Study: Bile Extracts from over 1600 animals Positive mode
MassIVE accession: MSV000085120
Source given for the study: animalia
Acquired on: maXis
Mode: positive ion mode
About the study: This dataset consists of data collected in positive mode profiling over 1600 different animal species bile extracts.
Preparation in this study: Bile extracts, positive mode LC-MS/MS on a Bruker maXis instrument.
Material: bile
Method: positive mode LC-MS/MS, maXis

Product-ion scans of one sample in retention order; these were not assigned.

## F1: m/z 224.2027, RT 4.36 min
96.0741 <0.26>, 107.0890 <0.40>, 108.0861 <0.43>, 109.0824 <0.61>, 111.0905 <0.21>, 123.0922 <0.60>, 139.1282 <0.23>, 146.0751 <0.22>, 149.0172 <0.26>, 151.1220 <0.41>, 152.0794 <0.27>, 152.1341 <0.84>, 153.1438 <0.41>, 165.1456 <0.30>, 166.1538 <0.85>, 167.1584 <0.30>, 169.0947 <1.00>, 181.1692 <0.44>, 193.1873 <0.26>, 194.1942 <0.37>, 205.1602 <0.22>, 206.1954 <0.24>

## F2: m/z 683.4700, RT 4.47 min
351.2128 <0.24>, 352.2162 <0.04>, 353.2282 <1.00>, 354.2326 <0.21>, 355.2433 <0.18>

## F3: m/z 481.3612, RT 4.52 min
121.0678 <0.05>, 168.0768 <0.04>, 191.1557 <0.04>, 237.1647 <0.08>, 238.1687 <0.04>, 347.2342 <0.05>, 365.2416 <0.12>, 445.3353 <0.10>, 461.3359 <0.05>, 462.3361 <0.04>, 463.3485 <1.00>, 464.3506 <0.30>, 465.3004 <0.05>, 465.3574 <0.07>, 478.2831 <0.04>, 478.3313 <0.10>, 479.2732 <0.04>, 479.3441 <0.12>, 481.3599 <0.95>

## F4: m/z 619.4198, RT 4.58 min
287.9460 <0.06>, 289.9436 <0.07>, 329.9625 <0.06>, 331.9516 <0.13>, 351.2145 <0.07>, 351.9557 <0.09>, 352.9460 <0.06>, 393.9685 <0.21>, 413.9386 <0.07>, 413.9765 <0.13>, 415.9763 <0.15>, 425.3409 <0.06>, 437.3416 <0.14>, 438.3262 <0.06>, 455.3435 <0.10>, 455.9872 <0.22>, 475.9955 <0.25>, 477.9072 <0.06>, 477.9885 <0.47>, 540.0056 <1.00>, 541.0093 <0.13>, 558.0179 <0.42>

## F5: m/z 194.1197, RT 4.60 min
95.0946 <0.03>, 105.0725 <0.06>, 107.0333 <0.03>, 108.0518 <0.03>, 115.0608 <0.05>, 116.0665 <0.04>, 117.0707 <0.05>, 118.0665 <0.04>, 119.0794 <0.06>, 123.0678 <0.04>, 128.9854 <0.03>, 131.0964 <0.03>, 132.0763 <0.03>, 134.1047 <0.07>, 135.0485 <0.11>, 140.0181 <0.04>, 152.1109 <1.00>, 153.0827 <0.04>, 153.1140 <0.13>, 157.1129 <0.03>, 160.0851 <0.04>, 173.1078 <0.04>

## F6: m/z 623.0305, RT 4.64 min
125.9973 <0.04>, 269.9379 <0.06>, 289.9448 <0.08>, 290.9243 <0.05>, 311.9465 <0.05>, 329.9597 <0.05>, 331.9537 <0.11>, 351.9607 <0.07>, 353.2400 <0.08>, 393.9705 <0.25>, 395.9648 <0.06>, 413.9716 <0.15>, 415.9695 <0.13>, 455.9816 <0.18>, 457.9889 <0.05>, 475.9928 <0.20>, 477.9893 <0.40>, 540.0046 <0.98>, 541.0106 <0.09>, 558.0168 <0.32>, 621.3554 <0.05>, 623.0325 <1.00>

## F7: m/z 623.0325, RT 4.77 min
269.9422 <0.05>, 289.9472 <0.06>, 292.9208 <0.04>, 331.9537 <0.16>, 351.9563 <0.08>, 353.9583 <0.04>, 373.9615 <0.04>, 393.9711 <0.16>, 395.9681 <0.05>, 413.9739 <0.13>, 415.9704 <0.12>, 455.9849 <0.14>, 457.9839 <0.06>, 475.9983 <0.22>, 477.9896 <0.39>, 478.9952 <0.05>, 539.8914 <0.05>, 540.0059 <1.00>, 541.0112 <0.10>, 558.0172 <0.33>, 559.0111 <0.06>, 623.0305 <0.85>

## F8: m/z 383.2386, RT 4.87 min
95.0922 <0.05>, 140.1210 <0.05>, 142.1611 <0.16>, 154.1235 <0.09>, 157.1075 <0.05>, 172.1337 <0.18>, 186.1500 <0.05>, 195.0972 <0.16>, 233.1159 <0.08>, 240.1958 <0.07>, 301.1855 <0.09>, 311.2438 <0.07>, 313.0707 <0.14>, 315.1890 <0.07>, 319.1924 <0.05>, 333.2084 <0.16>, 351.1774 <0.05>, 365.2268 <0.15>, 367.1136 <0.09>, 381.2211 <0.33>, 381.2972 <0.08>, 383.2404 <1.00>

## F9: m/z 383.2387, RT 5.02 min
95.0935 <0.17>, 97.1067 <0.12>, 135.0865 <0.10>, 140.1105 <0.74>, 141.1137 <0.11>, 158.1216 <0.81>, 159.1206 <0.16>, 213.1271 <0.19>, 226.1803 <0.22>, 296.2982 <0.26>, 325.0670 <0.31>, 349.2155 <0.11>, 365.2291 <0.47>, 366.2229 <0.16>, 367.2235 <0.12>, 368.0086 <0.10>, 368.0859 <1.00>, 369.0904 <0.16>, 381.1887 <0.11>, 381.2231 <0.22>, 381.3001 <0.10>, 383.2409 <0.60>

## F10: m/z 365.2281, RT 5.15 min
110.0747 <0.09>, 121.0718 <0.09>, 163.1091 <0.08>, 169.0995 <0.08>, 224.1580 <0.12>, 275.2138 <0.08>, 280.2988 <0.07>, 290.2169 <0.09>, 303.2108 <0.20>, 305.2734 <0.07>, 308.2272 <0.09>, 309.1739 <0.07>, 321.2495 <0.07>, 335.2348 <0.11>, 336.2315 <0.08>, 346.2683 <0.09>, 347.2179 <0.08>, 347.2988 <0.11>, 362.2607 <0.08>, 363.2262 <0.13>, 363.3023 <0.22>, 365.2307 <1.00>

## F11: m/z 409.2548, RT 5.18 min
121.1039 <0.18>, 133.1047 <0.22>, 142.1635 <0.19>, 145.1076 <0.18>, 147.1197 <0.24>, 159.1178 <0.19>, 187.1492 <0.16>, 199.1500 <0.17>, 201.1661 <0.14>, 207.1362 <0.19>, 213.1643 <0.17>, 309.2585 <0.16>, 327.2702 <0.28>, 337.2507 <0.39>, 355.2596 <0.82>, 356.2675 <0.21>, 373.2695 <0.20>, 375.3020 <0.19>, 391.2837 <0.24>, 407.2419 <0.18>, 407.3210 <0.18>, 409.2531 <1.00>

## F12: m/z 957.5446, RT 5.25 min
129.0603 <0.06>, 155.0378 <1.00>, 156.0411 <0.07>, 159.0332 <0.12>, 173.0475 <0.32>, 177.1658 <0.06>, 191.0575 <0.51>, 192.0641 <0.05>, 203.1825 <0.18>, 205.1625 <0.05>, 217.1942 <0.10>, 219.1774 <0.07>, 233.1872 <0.07>, 247.2063 <0.05>, 301.0937 <0.06>, 318.3000 <0.10>, 319.3036 <0.07>, 423.3590 <0.43>, 424.3658 <0.18>, 441.3725 <0.41>, 442.3730 <0.12>, 631.4177 <0.09>

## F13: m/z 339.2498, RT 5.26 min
95.0671 <0.05>, 95.0882 <0.06>, 107.0946 <0.05>, 109.0703 <0.05>, 109.1083 <0.04>, 119.0923 <0.05>, 131.0891 <0.06>, 133.1104 <0.06>, 145.1042 <0.05>, 159.1277 <0.05>, 173.1362 <0.07>, 183.0355 <0.04>, 197.1363 <0.06>, 205.0366 <0.05>, 205.0575 <0.07>, 283.0599 <1.00>, 284.0630 <0.19>, 285.0678 <0.08>, 319.2789 <0.05>, 337.1901 <0.07>, 337.2489 <0.19>, 339.2465 <0.12>

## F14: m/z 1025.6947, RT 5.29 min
141.0224 <0.24>, 159.0310 <0.08>, 177.1668 <0.11>, 189.1616 <0.08>, 191.1814 <0.08>, 203.1821 <0.22>, 207.1744 <0.13>, 217.1961 <0.20>, 221.1915 <0.14>, 247.2060 <0.10>, 373.2700 <0.08>, 383.3248 <0.09>, 405.3506 <0.16>, 423.3610 <1.00>, 424.3688 <0.37>, 437.3384 <0.11>, 441.3682 <0.97>, 442.3739 <0.33>, 455.3479 <0.10>, 473.3575 <0.12>, 599.3954 <0.20>, 600.3984 <0.10>

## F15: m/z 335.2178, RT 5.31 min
105.0773 <0.11>, 107.0763 <0.06>, 109.1096 <0.07>, 133.0674 <0.08>, 135.1145 <0.08>, 145.1073 <0.06>, 147.1136 <0.06>, 157.0989 <0.08>, 177.1174 <0.07>, 187.1144 <0.06>, 191.0361 <0.10>, 209.1378 <0.09>, 225.1075 <0.07>, 262.2274 <0.06>, 286.1714 <0.07>, 288.2053 <0.07>, 288.2344 <0.06>, 304.1817 <0.07>, 305.2599 <0.06>, 319.2421 <0.08>, 333.2114 <0.12>, 335.2163 <1.00>

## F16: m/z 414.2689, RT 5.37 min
100.0822 <0.50>, 105.0729 <0.04>, 107.0890 <0.10>, 109.0955 <0.04>, 109.1120 <0.05>, 119.0910 <1.00>, 120.0948 <0.08>, 133.0699 <0.05>, 135.0827 <0.14>, 145.1077 <0.05>, 147.1220 <0.07>, 161.1379 <0.07>, 163.1550 <0.06>, 185.1306 <0.04>, 238.1625 <0.04>, 239.1724 <0.06>, 324.3246 <0.16>, 325.3259 <0.06>, 395.3987 <0.05>, 411.2668 <0.06>, 412.2676 <0.04>, 414.2658 <0.55>

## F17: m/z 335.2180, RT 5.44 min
96.0931 <0.04>, 119.0828 <0.03>, 132.0969 <0.03>, 135.1207 <0.04>, 147.1220 <0.03>, 149.1006 <0.04>, 175.1590 <0.03>, 195.1028 <0.03>, 196.1390 <0.04>, 247.0848 <0.06>, 251.1148 <0.04>, 259.0785 <0.04>, 277.2272 <0.10>, 278.2263 <0.03>, 280.2351 <0.05>, 294.2376 <0.07>, 305.2219 <0.33>, 318.2495 <0.04>, 320.2919 <0.07>, 333.2136 <0.03>, 333.3352 <0.03>, 335.2170 <1.00>

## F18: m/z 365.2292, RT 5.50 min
95.0934 <0.04>, 141.1350 <0.05>, 219.1538 <0.04>, 247.0920 <0.03>, 275.2080 <0.06>, 277.2642 <0.03>, 291.2787 <0.17>, 293.2952 <0.04>, 294.2747 <0.06>, 303.2065 <0.32>, 305.2947 <0.09>, 319.3161 <0.04>, 332.1978 <0.03>, 335.2371 <0.06>, 347.3117 <0.05>, 348.2644 <0.04>, 349.2170 <0.04>, 349.3204 <0.44>, 350.3163 <0.09>, 363.2219 <0.05>, 363.2793 <0.04>, 365.2292 <1.00>

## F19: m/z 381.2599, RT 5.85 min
133.1064 <0.01>, 139.0905 <0.01>, 161.1002 <0.02>, 163.1492 <0.01>, 277.2125 <0.02>, 284.2932 <0.01>, 305.2910 <0.03>, 319.2371 <0.01>, 319.3114 <0.04>, 321.3209 <0.01>, 331.3132 <0.01>, 333.3271 <0.14>, 334.3228 <0.02>, 349.2371 <0.02>, 349.3213 <0.03>, 350.2216 <0.01>, 363.3340 <0.24>, 364.3391 <0.05>, 379.2179 <0.02>, 379.2512 <0.03>, 379.3215 <0.03>, 381.2595 <1.00>

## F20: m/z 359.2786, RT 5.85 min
95.0919 <0.21>, 99.0885 <0.24>, 105.0769 <0.19>, 107.0925 <0.37>, 109.1052 <0.32>, 117.0739 <0.19>, 119.0895 <0.33>, 121.1038 <0.39>, 125.1000 <0.16>, 135.1233 <0.67>, 137.1027 <0.25>, 145.1058 <0.33>, 147.1181 <0.27>, 151.1149 <1.00>, 161.1370 <0.32>, 163.1179 <0.57>, 173.1230 <0.26>, 179.1473 <0.16>, 277.2144 <0.23>, 284.2931 <0.43>, 293.2025 <0.22>, 295.2247 <0.23>

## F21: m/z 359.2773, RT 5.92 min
97.1075 <0.53>, 105.0755 <0.31>, 107.0915 <0.48>, 109.1080 <0.57>, 121.1063 <0.31>, 125.1007 <1.00>, 133.1032 <0.28>, 135.1223 <0.27>, 145.1051 <0.34>, 147.1221 <0.25>, 149.1359 <0.27>, 151.1186 <0.58>, 155.1089 <0.23>, 161.1373 <0.23>, 165.1313 <0.27>, 171.1059 <0.34>, 189.1153 <0.34>, 231.2105 <0.26>, 259.2049 <0.23>, 277.2136 <0.99>, 293.2080 <0.31>, 295.2273 <0.40>

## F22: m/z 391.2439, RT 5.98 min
107.0940 <0.08>, 109.0826 <0.16>, 109.1074 <0.20>, 111.0878 <0.06>, 121.1099 <0.06>, 133.1048 <0.13>, 139.0815 <0.06>, 145.1008 <0.09>, 147.1180 <0.08>, 149.0237 <0.09>, 151.1183 <0.15>, 161.1373 <0.06>, 171.0822 <0.07>, 173.1208 <0.13>, 245.2353 <0.07>, 291.1921 <0.06>, 322.3101 <0.37>, 323.3069 <0.07>, 325.2483 <0.07>, 337.2470 <0.06>, 371.2639 <0.09>, 391.2421 <1.00>

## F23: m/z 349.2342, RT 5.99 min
95.0960 <0.11>, 105.0770 <0.11>, 107.0942 <0.08>, 119.0935 <0.08>, 126.0322 <0.06>, 135.1231 <0.05>, 147.1249 <0.07>, 162.0907 <0.05>, 173.1404 <0.06>, 175.1582 <0.06>, 177.0994 <0.06>, 192.1439 <0.07>, 229.1567 <0.06>, 234.1461 <0.06>, 316.9810 <0.05>, 319.2709 <0.13>, 319.3055 <0.14>, 333.3288 <1.00>, 334.3145 <0.16>, 347.2211 <0.16>, 347.3362 <0.14>, 349.2326 <0.55>

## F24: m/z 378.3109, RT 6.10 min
100.0813 <0.18>, 109.1040 <0.10>, 122.0766 <0.55>, 125.0995 <0.13>, 131.0916 <0.10>, 137.1006 <0.09>, 140.0844 <0.31>, 147.1192 <0.09>, 157.1030 <0.13>, 179.1599 <0.08>, 191.0366 <0.61>, 297.1003 <0.15>, 317.1692 <0.09>, 335.1864 <0.33>, 345.2916 <0.17>, 345.3243 <0.09>, 349.3003 <0.10>, 349.3211 <0.12>, 353.1954 <0.12>, 361.3082 <0.11>, 376.3348 <0.12>, 378.3099 <1.00>

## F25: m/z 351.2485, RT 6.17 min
95.0747 <0.04>, 135.1141 <0.04>, 161.0848 <0.04>, 203.1027 <0.04>, 219.1423 <0.04>, 222.1893 <0.05>, 237.1180 <0.05>, 250.1277 <0.10>, 264.1460 <0.04>, 293.3033 <0.08>, 297.0799 <0.08>, 304.3036 <0.09>, 305.3045 <0.14>, 319.2999 <0.08>, 320.2991 <0.04>, 332.1646 <0.05>, 333.2879 <0.06>, 333.3174 <0.05>, 348.3271 <0.23>, 349.2333 <0.49>, 349.3269 <0.61>, 351.2491 <1.00>

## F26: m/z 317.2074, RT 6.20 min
95.0926 <0.70>, 107.0912 <0.53>, 109.1073 <0.59>, 111.1140 <0.20>, 119.0896 <0.56>, 121.1068 <0.48>, 123.1205 <0.32>, 133.1055 <0.83>, 135.1216 <0.27>, 137.1016 <0.24>, 147.1191 <0.73>, 149.1341 <0.27>, 151.1167 <0.23>, 161.1366 <0.59>, 163.1517 <0.25>, 165.1671 <0.25>, 175.1475 <0.39>, 179.1833 <0.19>, 245.2287 <0.48>, 261.1089 <0.19>, 263.2311 <0.19>, 317.2093 <1.00>

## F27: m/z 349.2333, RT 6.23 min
96.0927 <0.02>, 105.0735 <0.05>, 109.1079 <0.02>, 124.1107 <0.02>, 133.1069 <0.04>, 137.1112 <0.03>, 137.1406 <0.02>, 147.1252 <0.02>, 163.1104 <0.02>, 203.1245 <0.02>, 209.1197 <0.07>, 219.1586 <0.02>, 235.1279 <0.05>, 251.0806 <0.02>, 304.2910 <0.04>, 305.3001 <0.03>, 308.2139 <0.02>, 312.2063 <0.02>, 319.2849 <0.02>, 347.2096 <0.02>, 347.3380 <0.40>, 349.2316 <1.00>

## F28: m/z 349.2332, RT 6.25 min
112.0957 <0.04>, 117.0736 <0.04>, 123.0611 <0.04>, 137.1059 <0.04>, 147.1227 <0.04>, 150.1423 <0.03>, 163.1113 <0.05>, 204.1457 <0.04>, 209.1210 <0.06>, 235.1319 <0.04>, 250.1845 <0.03>, 279.2307 <0.04>, 280.1873 <0.05>, 280.2477 <0.03>, 281.2427 <0.05>, 304.3026 <0.09>, 319.2733 <0.04>, 319.3054 <0.05>, 347.2366 <0.04>, 347.2699 <0.04>, 347.3387 <0.59>, 349.2327 <1.00>

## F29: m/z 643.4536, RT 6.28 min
277.2161 <0.03>, 317.2076 <0.19>, 318.2100 <0.03>, 349.2329 <1.00>, 350.2365 <0.22>, 351.2485 <0.61>, 352.2526 <0.10>

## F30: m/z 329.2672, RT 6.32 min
95.0920 <1.00>, 97.1074 <0.12>, 105.0765 <0.13>, 107.0918 <0.30>, 109.1076 <0.43>, 111.0859 <0.13>, 119.0895 <0.22>, 121.1058 <0.13>, 123.0850 <0.34>, 125.1001 <0.18>, 135.1210 <0.17>, 137.1022 <0.16>, 141.0966 <0.12>, 141.1332 <0.12>, 145.1071 <0.10>, 149.1365 <0.12>, 159.1065 <0.24>, 173.1197 <0.18>, 261.2211 <0.14>, 279.2309 <0.18>, 326.3806 <0.16>, 327.3781 <0.33>

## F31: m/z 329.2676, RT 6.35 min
95.0923 <1.00>, 97.1079 <0.15>, 107.0912 <0.39>, 109.1068 <0.37>, 111.0874 <0.08>, 121.1049 <0.17>, 123.0845 <0.48>, 123.1224 <0.15>, 124.0887 <0.10>, 125.1014 <0.20>, 133.1056 <0.10>, 135.0856 <0.09>, 135.1194 <0.20>, 141.0959 <0.10>, 141.1312 <0.11>, 149.1353 <0.17>, 155.1113 <0.10>, 159.1062 <0.14>, 173.1259 <0.15>, 261.2105 <0.08>, 279.2310 <0.16>, 327.3834 <0.19>

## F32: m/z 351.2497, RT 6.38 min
105.0723 <0.02>, 107.0948 <0.02>, 109.1071 <0.03>, 136.1210 <0.02>, 139.0742 <0.03>, 147.1186 <0.03>, 149.1328 <0.02>, 159.1189 <0.02>, 162.0961 <0.03>, 176.1141 <0.03>, 178.1278 <0.03>, 190.1240 <0.04>, 204.1375 <0.02>, 205.0520 <0.03>, 209.1156 <0.03>, 240.2657 <0.03>, 279.2752 <0.02>, 304.1917 <0.05>, 322.3194 <0.07>, 349.2296 <0.18>, 349.3553 <0.27>, 351.2497 <1.00>

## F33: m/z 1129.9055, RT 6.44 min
169.1287 <0.04>, 184.0753 <0.04>, 191.1810 <0.04>, 195.1411 <0.04>, 209.1569 <0.06>, 217.1997 <0.04>, 223.1672 <0.04>, 235.1643 <0.03>, 249.1877 <0.05>, 277.2224 <0.03>, 323.2733 <0.06>, 341.2843 <0.16>, 342.2900 <0.06>, 359.2168 <0.04>, 359.2925 <1.00>, 360.2477 <0.05>, 360.2959 <0.21>, 487.2916 <0.03>, 524.3610 <0.09>, 525.3646 <0.04>, 546.3525 <0.09>, 547.3495 <0.04>

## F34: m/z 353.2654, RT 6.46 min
95.0933 <0.19>, 97.1064 <0.09>, 109.0730 <0.08>, 109.1063 <0.16>, 121.1044 <0.16>, 127.1186 <0.08>, 131.0943 <0.13>, 133.1058 <0.08>, 140.1104 <0.09>, 159.1216 <0.10>, 161.1339 <0.09>, 185.0829 <0.09>, 189.1717 <0.09>, 209.1143 <0.10>, 283.0605 <0.34>, 284.0626 <0.10>, 334.3082 <0.23>, 335.3207 <0.08>, 350.3562 <0.11>, 351.2501 <0.92>, 351.3727 <0.58>, 353.2638 <1.00>

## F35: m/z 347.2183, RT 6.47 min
95.0917 <0.15>, 105.0753 <0.15>, 107.0931 <0.14>, 109.1032 <0.14>, 123.1187 <0.14>, 125.1014 <0.22>, 131.0903 <0.09>, 133.1086 <0.12>, 135.1197 <0.12>, 137.1017 <0.10>, 139.1146 <0.09>, 141.1303 <0.08>, 147.1175 <0.14>, 155.1422 <0.10>, 175.1544 <0.10>, 245.2221 <0.08>, 276.2376 <0.10>, 276.2722 <0.08>, 277.2722 <0.12>, 279.2375 <0.15>, 345.3282 <0.15>, 347.2160 <1.00>

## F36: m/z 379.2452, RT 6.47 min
95.0915 <0.08>, 105.0750 <0.15>, 119.0911 <0.09>, 121.0984 <0.08>, 135.1072 <0.08>, 137.1020 <0.08>, 165.1338 <0.22>, 177.1439 <0.07>, 184.0740 <0.11>, 209.1140 <0.15>, 223.1389 <0.08>, 237.1398 <0.10>, 300.2299 <0.12>, 347.3102 <0.15>, 347.3420 <0.24>, 348.3356 <0.17>, 360.2828 <0.07>, 376.3195 <0.08>, 377.2053 <0.08>, 377.2910 <0.17>, 377.3441 <0.38>, 379.2450 <1.00>

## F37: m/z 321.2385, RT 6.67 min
107.0896 <0.03>, 117.0750 <0.03>, 122.0692 <0.03>, 123.0783 <0.03>, 147.1229 <0.04>, 159.1256 <0.04>, 162.1332 <0.03>, 163.1301 <0.04>, 164.1073 <0.24>, 165.0965 <0.03>, 173.1442 <0.04>, 176.1544 <0.03>, 181.1045 <0.04>, 183.1119 <0.02>, 192.1395 <0.19>, 193.1264 <0.21>, 194.1354 <0.03>, 242.1904 <0.02>, 262.2210 <0.04>, 288.1956 <0.05>, 290.2080 <0.07>, 321.2358 <1.00>

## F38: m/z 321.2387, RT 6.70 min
123.0496 <0.03>, 164.1136 <0.04>, 165.0958 <0.11>, 179.1099 <0.04>, 192.1425 <0.04>, 193.1236 <1.00>, 194.1265 <0.09>, 321.2350 <0.27>

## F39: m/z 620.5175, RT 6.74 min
321.2386 <1.00>, 322.2444 <0.24>, 323.2709 <0.04>, 393.9719 <0.04>, 455.9893 <0.03>, 475.9957 <0.04>, 477.9872 <0.07>, 540.0044 <0.12>, 558.0176 <0.04>

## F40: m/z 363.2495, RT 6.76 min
123.1162 <0.09>, 126.0674 <0.17>, 135.1232 <0.08>, 137.1026 <0.08>, 140.0845 <0.10>, 157.1048 <0.22>, 195.1200 <0.15>, 197.1422 <0.09>, 201.1169 <0.09>, 209.1330 <0.09>, 223.1567 <0.09>, 225.1434 <0.08>, 235.1490 <0.09>, 250.1690 <0.11>, 251.1796 <0.10>, 294.3059 <0.10>, 306.2918 <0.09>, 360.3569 <0.15>, 361.2332 <0.52>, 361.3016 <0.09>, 361.3602 <0.67>, 363.2491 <1.00>

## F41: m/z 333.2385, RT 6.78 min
107.0797 <0.03>, 110.1146 <0.02>, 120.0421 <0.03>, 147.0479 <0.03>, 151.0828 <0.03>, 157.1123 <0.03>, 159.1253 <0.02>, 165.1622 <0.03>, 183.1397 <0.02>, 191.0440 <0.03>, 200.1112 <0.02>, 207.0876 <0.04>, 259.1017 <0.02>, 289.2062 <0.03>, 301.2240 <0.03>, 317.2303 <0.03>, 331.2040 <0.03>, 333.2397 <1.00>

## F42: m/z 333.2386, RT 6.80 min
95.0794 <0.03>, 95.0956 <0.12>, 98.9912 <0.04>, 107.0564 <0.04>, 107.0947 <0.04>, 109.1105 <0.06>, 126.0812 <0.04>, 135.0651 <0.03>, 141.0799 <0.03>, 149.0764 <0.04>, 187.1318 <0.05>, 189.1365 <0.04>, 192.1437 <0.06>, 205.0459 <0.04>, 216.0616 <0.04>, 227.0780 <0.03>, 264.2571 <0.05>, 279.1702 <0.03>, 302.1544 <0.04>, 331.2198 <0.05>, 331.3135 <0.03>, 333.2405 <1.00>

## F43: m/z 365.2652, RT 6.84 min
95.0922 <0.10>, 136.0804 <0.07>, 145.1049 <0.11>, 150.0991 <0.10>, 159.1170 <0.08>, 193.1114 <0.06>, 195.0012 <0.05>, 195.1219 <0.08>, 207.0732 <0.06>, 212.0804 <0.06>, 223.1414 <0.05>, 262.1764 <0.07>, 266.2506 <0.06>, 304.2172 <0.06>, 315.2246 <0.05>, 322.3613 <0.10>, 337.2074 <0.07>, 337.3112 <0.07>, 345.2842 <0.12>, 363.2466 <0.37>, 363.2943 <0.18>, 363.3716 <1.00>

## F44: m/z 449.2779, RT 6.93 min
188.1087 <0.12>, 202.1241 <0.10>, 214.1240 <0.03>, 216.1396 <0.27>, 217.1461 <0.08>, 258.1845 <0.05>, 347.1746 <0.04>, 361.1889 <0.10>, 371.2081 <0.03>, 373.1901 <0.08>, 375.2033 <0.04>, 387.2056 <0.12>, 388.2104 <0.05>, 401.2208 <0.41>, 402.2242 <0.15>, 403.2334 <0.05>, 415.2373 <0.05>, 416.2425 <0.08>, 431.2668 <1.00>, 432.2703 <0.33>, 433.2715 <0.04>, 449.2783 <0.07>

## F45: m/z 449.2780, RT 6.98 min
145.0349 <0.05>, 165.0939 <0.32>, 166.0947 <0.04>, 177.0581 <0.07>, 188.1096 <0.12>, 202.1238 <0.10>, 216.1391 <0.29>, 217.1457 <0.06>, 258.1809 <0.05>, 361.1901 <0.09>, 373.1915 <0.07>, 375.2004 <0.05>, 387.2053 <0.09>, 401.2202 <0.32>, 402.2254 <0.14>, 403.2321 <0.05>, 415.2341 <0.05>, 416.2478 <0.11>, 431.1534 <0.05>, 431.2675 <1.00>, 432.2720 <0.34>, 447.4188 <0.05>

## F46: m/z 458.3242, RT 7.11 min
119.0519 <0.05>, 120.0837 <0.03>, 136.0805 <1.00>, 137.0655 <0.25>, 147.0493 <0.09>, 165.0951 <0.08>, 179.0722 <0.46>, 180.0771 <0.06>, 189.1490 <0.04>, 191.1833 <0.04>, 196.0985 <0.50>, 203.1798 <0.05>

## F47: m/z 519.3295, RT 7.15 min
139.1189 <0.08>, 145.1064 <0.08>, 184.0732 <0.14>, 195.1426 <0.06>, 211.0950 <0.69>, 212.1069 <0.10>, 225.1081 <0.63>, 226.1034 <0.09>, 241.1542 <0.06>, 257.2191 <0.06>, 317.1777 <0.06>, 317.2078 <0.19>, 331.2166 <0.34>, 332.2180 <0.08>, 419.2332 <0.08>, 479.3571 <0.07>, 516.3732 <0.09>, 516.4321 <0.08>, 517.2498 <0.09>, 517.3520 <0.79>, 517.4656 <0.20>, 519.3286 <1.00>

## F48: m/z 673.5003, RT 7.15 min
184.0780 <0.05>, 331.2228 <0.13>, 332.2231 <0.03>, 365.2646 <1.00>, 366.2686 <0.22>, 367.2725 <0.04>

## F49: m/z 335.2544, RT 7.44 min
95.0541 <0.05>, 95.0931 <0.08>, 107.0536 <0.08>, 107.0877 <0.06>, 109.1067 <0.06>, 119.0913 <0.05>, 121.1057 <0.04>, 133.1033 <0.06>, 135.1263 <0.06>, 141.0950 <0.04>, 149.0276 <0.05>, 151.1160 <0.10>, 153.1320 <0.04>, 161.1291 <0.06>, 179.1469 <0.15>, 180.1511 <0.06>, 235.1688 <0.04>, 249.2231 <0.06>, 277.2160 <0.13>, 333.2820 <0.04>, 333.3339 <0.05>, 335.2549 <1.00>

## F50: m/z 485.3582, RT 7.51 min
105.0755 <0.02>, 109.1101 <0.04>, 121.1032 <0.03>, 129.0730 <0.02>, 184.0681 <0.02>, 202.0851 <0.05>, 203.0892 <0.03>, 248.0855 <0.04>, 294.0948 <0.19>, 295.0971 <0.04>, 304.2458 <0.02>, 332.1483 <0.02>, 350.1612 <0.40>, 351.1628 <0.04>, 482.2669 <0.02>, 482.3236 <0.02>, 482.3512 <0.03>, 483.2949 <0.02>, 483.3634 <0.07>, 483.4314 <0.04>, 483.4648 <0.02>, 485.3573 <1.00>

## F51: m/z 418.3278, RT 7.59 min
120.0864 <0.48>, 121.0895 <0.06>, 135.1226 <0.05>, 154.0882 <0.08>, 163.1332 <0.05>, 176.0985 <0.04>, 180.1032 <0.18>, 187.1049 <0.05>, 202.1168 <0.31>, 203.1259 <0.09>, 216.1348 <0.04>, 217.1335 <0.27>, 361.1875 <0.11>, 362.1942 <0.08>, 363.2024 <0.08>, 364.2087 <0.08>, 386.3236 <0.05>, 389.2146 <0.06>, 402.2488 <0.05>, 403.2304 <0.05>, 416.4287 <0.09>, 418.3260 <1.00>

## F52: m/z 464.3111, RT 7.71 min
139.0813 <0.02>, 145.0307 <0.09>, 149.0613 <0.03>, 163.1124 <0.03>, 165.0906 <0.04>, 177.0585 <0.41>, 177.0915 <0.07>, 178.0642 <0.06>, 179.0747 <0.02>, 250.1517 <0.04>, 277.1708 <0.02>, 429.4266 <0.02>, 431.4356 <0.03>, 445.3409 <0.03>, 461.3614 <0.03>, 461.4068 <0.03>, 461.4827 <0.08>, 462.3391 <0.04>, 462.3967 <0.02>, 462.4517 <0.05>, 462.4812 <0.06>, 464.3119 <1.00>

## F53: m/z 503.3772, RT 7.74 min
121.1087 <0.02>, 165.0896 <0.02>, 195.1007 <0.02>, 205.1429 <0.02>, 210.1116 <0.08>, 211.0956 <0.09>, 225.1136 <0.08>, 308.1170 <0.07>, 309.1154 <0.02>, 364.1782 <0.12>, 365.1427 <0.03>, 365.1824 <0.04>, 463.3514 <0.02>, 472.3141 <0.02>, 473.4287 <0.02>, 487.4679 <0.02>, 500.4184 <0.03>, 501.3279 <0.03>, 501.3688 <0.03>, 501.4026 <0.03>, 501.4877 <0.02>, 503.3783 <1.00>

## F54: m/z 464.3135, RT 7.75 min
119.0527 <0.23>, 136.0816 <1.00>, 137.0634 <0.42>, 139.0768 <0.10>, 145.0304 <0.17>, 147.0475 <0.11>, 165.0990 <0.09>, 177.0592 <0.31>, 177.0957 <0.31>, 178.0538 <0.13>, 179.0444 <0.09>, 179.0744 <0.68>, 196.0986 <0.30>, 201.1936 <0.17>, 367.3709 <0.10>, 417.2390 <0.13>, 427.3495 <0.12>, 461.3861 <0.19>, 461.4744 <0.28>, 462.3953 <0.16>, 462.4677 <0.19>, 464.3103 <0.82>

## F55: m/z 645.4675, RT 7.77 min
144.0679 <0.10>, 184.0773 <0.06>, 186.0814 <0.09>, 204.0876 <0.10>, 264.2696 <0.08>, 277.2181 <0.09>, 317.2072 <0.41>, 318.2112 <0.09>, 319.2238 <0.12>, 321.2378 <0.06>, 335.2109 <0.09>, 336.3002 <0.15>, 349.2324 <0.78>, 350.2337 <0.13>, 351.2145 <0.07>, 353.2251 <0.16>, 367.2437 <0.21>, 642.4315 <0.07>, 642.4967 <0.09>, 643.4520 <1.00>, 643.5553 <0.14>, 645.4697 <0.80>

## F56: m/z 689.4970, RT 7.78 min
184.0769 <0.56>, 185.0763 <0.04>, 282.2799 <0.05>, 333.2056 <0.04>, 335.2185 <0.06>, 349.2381 <0.06>, 351.2216 <0.05>, 351.2449 <0.06>, 353.2066 <0.05>, 353.2382 <0.09>, 364.3286 <0.05>, 365.2320 <0.05>, 391.2376 <0.05>, 409.2565 <0.19>, 410.2638 <0.06>, 550.5093 <0.04>, 686.4683 <0.29>, 686.5616 <0.06>, 686.6153 <0.07>, 687.4822 <0.48>, 687.6055 <0.07>, 689.4951 <1.00>

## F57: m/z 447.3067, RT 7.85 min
109.0796 <0.11>, 109.1070 <0.08>, 133.1062 <0.07>, 163.0894 <0.10>, 165.0986 <0.09>, 173.1417 <0.06>, 177.1637 <0.08>, 191.1077 <0.11>, 209.1154 <0.11>, 331.2230 <0.78>, 332.2265 <0.16>, 333.2271 <0.12>, 338.1993 <0.06>, 388.2748 <0.07>, 418.4102 <0.07>, 428.3604 <0.07>, 431.3571 <0.07>, 444.4717 <0.07>, 445.2414 <0.11>, 445.3116 <0.11>, 445.4476 <0.58>, 447.3054 <1.00>

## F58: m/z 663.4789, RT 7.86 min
184.0760 <0.41>, 195.1006 <0.23>, 207.0936 <0.14>, 209.1128 <0.25>, 221.1173 <0.59>, 235.1339 <0.35>, 248.1439 <0.13>, 251.1210 <0.12>, 265.1442 <0.24>, 295.1478 <0.31>, 335.2248 <0.14>, 351.2121 <0.14>, 365.2251 <0.16>, 367.2424 <0.12>, 383.2466 <0.15>, 524.5000 <0.18>, 660.4559 <0.25>, 660.5879 <0.20>, 661.3591 <0.11>, 661.4593 <0.75>, 661.5997 <0.20>, 663.4709 <1.00>

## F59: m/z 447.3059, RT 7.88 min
105.0751 <0.05>, 109.1076 <0.07>, 133.1020 <0.07>, 159.1206 <0.12>, 165.0959 <0.11>, 202.1306 <0.06>, 203.1180 <0.08>, 209.1179 <0.05>, 216.1217 <0.06>, 230.1536 <0.11>, 331.2230 <0.56>, 332.2254 <0.12>, 347.1745 <0.06>, 365.2541 <0.05>, 365.3148 <0.07>, 389.1999 <0.05>, 430.2599 <0.08>, 445.2816 <0.08>, 445.3685 <0.13>, 445.4124 <0.14>, 445.4501 <0.41>, 447.3068 <1.00>

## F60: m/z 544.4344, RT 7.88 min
116.0749 <0.16>, 165.0947 <1.00>, 166.0966 <0.10>, 205.1251 <0.04>

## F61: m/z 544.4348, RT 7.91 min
116.0772 <0.20>, 165.0943 <1.00>, 166.0997 <0.11>, 225.0791 <0.03>, 256.2645 <0.03>, 312.3011 <0.04>, 541.5298 <0.03>, 542.4922 <0.03>, 542.5168 <0.04>, 544.4422 <0.03>

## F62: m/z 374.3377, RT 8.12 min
97.0696 <0.07>, 106.0686 <0.05>, 109.0880 <0.05>, 133.1060 <0.05>, 135.0928 <0.07>, 184.0713 <0.07>, 189.1581 <0.08>, 233.1409 <0.07>, 234.0995 <0.05>, 235.1387 <0.05>, 247.1902 <0.05>, 330.2157 <0.06>, 367.3646 <0.06>, 372.3452 <0.20>, 374.3378 <1.00>

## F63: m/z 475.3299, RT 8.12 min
153.0587 <0.04>, 171.0693 <0.05>, 215.1320 <0.05>, 216.1411 <0.05>, 228.1390 <0.04>, 242.1557 <0.04>, 243.1665 <0.03>, 258.1855 <1.00>, 259.1883 <0.14>, 275.1514 <0.06>, 473.4822 <0.04>
